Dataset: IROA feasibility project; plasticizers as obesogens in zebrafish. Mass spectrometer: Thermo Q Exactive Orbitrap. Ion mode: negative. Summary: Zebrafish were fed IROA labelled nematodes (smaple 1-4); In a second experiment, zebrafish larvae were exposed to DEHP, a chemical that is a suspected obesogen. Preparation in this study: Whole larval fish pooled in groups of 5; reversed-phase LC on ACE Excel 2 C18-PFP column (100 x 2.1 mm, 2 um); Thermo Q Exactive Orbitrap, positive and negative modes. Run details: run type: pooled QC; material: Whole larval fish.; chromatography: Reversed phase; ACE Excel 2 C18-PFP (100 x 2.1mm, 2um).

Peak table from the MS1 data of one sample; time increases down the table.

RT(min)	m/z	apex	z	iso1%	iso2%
1.96	162.839	1.7e4	-	-	-
1.97	130.014	3.6e4	-	-	-
1.97	231.978	1.9e4	-	-	-
1.97	310.931	2.2e4	-	-	-
1.98	100.988	7.9e4	-	-	-
1.99	232.974	6.9e4	-	-	-
1.99	88.899	1.4e5	-	-	-
1.99	230.975	1.6e4	-	-	-
1.99	328.907	2.6e4	-	-	-
1.99	121.030	2.1e4	-	-	-
1.99	344.880	1.9e4	-	-	-
2.00	88.901	8.5e4	-	-	-
2.00	89.076	7.1e4	-	-	-
2.00	138.965	3.5e4	-	-	-
2.01	221.941	2.6e4	-	-	-
2.01	120.002	1.9e4	-	-	-
2.01	92.025	1.8e4	-	-	-
2.01	117.019	1.7e4	-	-	-
2.01	178.884	1.7e4	-	-	-
2.02	88.899	1.2e5	-	-	-
2.02	256.902	1.8e4	-	-	-
2.02	334.877	1.5e4	-	-	-
2.03	232.902	7.5e4	-	-	-
2.03	162.989	1.6e4	-	-	-
2.03	238.878	2.2e4	-	-	-
2.03	318.830	1.5e4	-	-	-
2.03	100.988	6.2e4	-	-	-
2.03	218.960	2.4e4	-	-	-
2.03	263.939	1.8e4	-	-	-
2.03	111.020	1.5e4	-	-	-
2.04	89.011	1.0e5	-	-	-
2.05	78.958	2.3e4	-	-	-
2.05	222.947	2.7e4	-	-	-
2.05	374.912	2.2e4	-	-	-
2.06	88.899	1.1e5	-	-	-
2.06	313.946	1.9e4	-	-	-
2.07	536.897	1.7e4	-	-	-
2.08	184.970	2.1e4	-	-	-
2.08	424.921	4.2e4	-	-	-
2.08	113.035	1.6e4	-	-	-
2.08	340.938	2.3e4	-	-	-
2.09	231.931	1.6e4	-	-	-
2.10	212.966	1.5e4	-	-	-
2.10	322.898	4.3e4	-	-	-
2.10	222.936	2.2e4	-	-	-
2.10	308.930	1.5e4	-	-	-
2.11	211.981	1.7e4	-	-	-
2.11	440.885	1.6e4	-	-	-
2.11	88.899	9.7e4	-	-	-
2.11	352.931	2.0e4	-	-	-
2.11	89.011	9.6e4	-	-	-
2.11	256.955	3.6e4	-	-	-
2.11	103.999	1.5e4	-	-	-
2.12	246.971	2.4e4	-	-	-
2.12	208.947	2.5e4	-	-	-
2.12	148.944	1.6e4	-	-	-
2.13	204.980	4.2e4	-	-	-
2.13	268.953	2.9e4	-	-	-
2.13	312.895	2.6e4	-	-	-
2.13	100.988	6.8e4	-	-	-
2.13	115.999	2.0e4	-	-	-
2.13	310.917	1.6e4	-	-	-
2.14	208.917	2.3e4	-	-	-
2.15	88.899	1.3e5	-	-	-
2.15	132.995	3.3e4	-	-	-
2.15	418.904	9.4e4	-	-	-
2.16	88.902	7.6e4	-	-	-
2.16	446.898	1.7e4	-	-	-
2.16	164.927	7.8e4	-	-	-
2.16	89.077	6.5e4	-	-	-
2.16	334.920	5.8e4	-	-	-
2.16	144.975	3.0e4	-	-	-
2.17	344.880	1.5e4	-	-	-
2.17	136.932	1.5e4	-	-	-
2.17	530.879	2.1e4	-	-	-
2.17	330.922	1.7e4	-	-	-
2.17	211.981	1.5e4	-	-	-
2.18	146.946	4.2e4	-	-	-
2.18	304.914	3.9e4	-	-	-
2.18	166.924	3.1e4	-	-	-
2.18	227.020	2.3e4	-	-	-
2.18	97.004	1.6e4	-	-	-
2.19	302.899	1.9e4	-	-	-
2.20	308.915	1.8e4	-	-	-
2.21	112.955	3.2e4	-	-	-
2.21	310.931	2.6e4	-	-	-
2.21	114.990	1.8e4	-	-	-
2.21	214.950	1.7e4	-	-	-
2.21	88.966	1.4e5	-	-	-
2.21	338.970	4.4e4	-	-	-
2.21	95.952	2.1e4	-	-	-
2.21	226.928	1.9e4	-	-	-
2.21	101.007	1.7e4	-	-	-
2.21	278.003	1.6e4	-	-	-
2.21	144.992	1.6e4	-	-	-
2.21	111.020	1.6e4	-	-	-
2.21	194.927	9.8e4	-	-	-
2.21	133.014	8.4e4	-	-	-
2.21	140.986	6.1e4	-	-	-
2.21	80.974	5.3e4	-	-	-
2.21	156.963	2.8e4	-	-	-
2.21	147.030	2.8e4	-	-	-
2.21	148.991	2.6e4	-	-	-
2.21	237.002	2.3e4	-	-	-
2.22	287.063	8.8e4	-	-	-
2.22	75.008	7.9e4	-	-	-
2.22	115.015	2.2e4	-	-	-
2.22	331.053	2.1e4	-	-	-
2.22	191.002	2.0e4	-	-	-
2.22	286.934	2.0e4	-	-	-
2.22	222.958	1.9e4	-	-	-
2.22	279.031	1.7e4	-	-	-
2.22	388.977	1.6e4	-	-	-
2.22	247.024	1.5e4	-	-	-
2.22	234.013	1.5e4	-	-	-
2.22	240.928	8.7e4	-	-	-
2.22	257.053	6.3e4	-	-	-
2.22	103.003	5.8e4	-	-	-
2.22	198.075	5.7e4	-	-	-
2.22	294.980	5.2e4	-	-	-
2.22	198.894	2.8e4	-	-	-
2.22	118.992	2.6e4	-	-	-
2.22	119.017	2.4e4	-	-	-
2.22	246.944	2.3e4	-	-	-
2.22	219.893	2.1e4	-	-	-
2.22	353.035	1.6e4	-	-	-
2.22	156.981	1.5e4	-	-	-
2.22	168.981	1.3e5	-	-	-
2.22	209.012	1.0e5	-	-	-
2.22	105.019	9.9e4	-	-	-
2.22	179.002	9.7e4	-	-	-
2.22	77.006	8.7e4	-	-	-
2.22	125.950	6.3e4	-	-	-
2.22	203.000	5.8e4	-	-	-
2.22	94.980	4.7e4	-	-	-
2.22	152.986	4.3e4	-	-	-
2.22	91.022	4.0e4	-	-	-
2.22	199.028	3.0e4	-	-	-
2.22	111.971	3.0e4	-	-	-
2.22	184.994	1.7e4	-	-	-
2.22	156.994	1.6e4	-	-	-
2.22	344.987	1.5e4	-	-	-
2.23	163.007	8.5e4	-	-	-
2.23	193.017	6.6e4	-	-	-
2.23	246.990	5.6e4	-	-	-
2.23	89.024	3.9e4	-	-	-
2.23	147.012	3.5e4	-	-	-
2.23	178.977	3.1e4	-	-	-
2.23	277.033	2.8e4	-	-	-
2.23	243.036	2.4e4	-	-	-
2.23	118.980	1.9e4	-	-	-
2.23	106.981	1.8e4	-	-	-
2.23	99.020	1.7e4	-	-	-
2.23	154.966	1.7e4	-	-	-
2.23	362.969	1.6e4	-	-	-
2.23	140.968	1.6e4	-	-	-
2.23	168.022	1.6e4	-	-	-
2.23	123.037	5.3e4	-	-	-
2.23	382.960	3.6e4	-	-	-
2.23	114.020	3.5e4	-	-	-
2.23	82.971	2.8e4	-	-	-
2.23	187.004	2.0e4	-	-	-
2.23	98.955	1.9e4	-	-	-
2.23	264.970	1.8e4	-	-	-
2.23	308.960	1.7e4	-	-	-
2.23	79.957	1.6e4	-	-	-
2.23	80.965	1.6e4	-	-	-
2.24	83.024	5.7e4	-	-	-
2.24	237.025	2.4e4	-	-	-
2.24	263.000	2.2e4	-	-	-
2.24	166.966	2.1e4	-	-	-
2.24	208.937	1.5e4	-	-	-
2.24	103.022	6.7e4	-	-	-
2.24	88.902	5.6e4	-	-	-
2.24	211.002	4.1e4	-	-	-
2.24	260.046	3.9e4	-	-	-
2.24	90.986	2.4e4	-	-	-
2.24	157.979	1.7e4	-	-	-
2.24	204.986	5.7e4	-	-	-
2.24	272.972	2.5e4	-	-	-
2.24	112.989	2.2e4	-	-	-
2.24	183.032	1.6e4	-	-	-
2.25	298.916	2.8e4	-	-	-
2.25	189.020	9.6e4	-	-	-
2.25	143.014	2.9e4	-	-	-
2.25	132.868	1.7e4	-	-	-
2.26	88.899	1.0e5	-	-	-
2.26	248.974	1.6e4	-	-	-
2.27	227.020	2.6e4	-	-	-
2.28	103.040	2.2e4	-	-	-
2.28	239.021	1.8e4	-	-	-
2.28	89.075	1.1e5	-	-	-
2.29	330.922	1.8e4	-	-	-
2.29	100.988	6.2e4	-	-	-
2.29	340.938	2.1e4	-	-	-
2.29	162.839	1.6e4	-	-	-
2.30	136.932	1.7e4	-	-	-
2.30	196.941	1.5e4	-	-	-
2.30	238.878	2.7e4	-	-	-
2.30	258.971	1.6e4	-	-	-
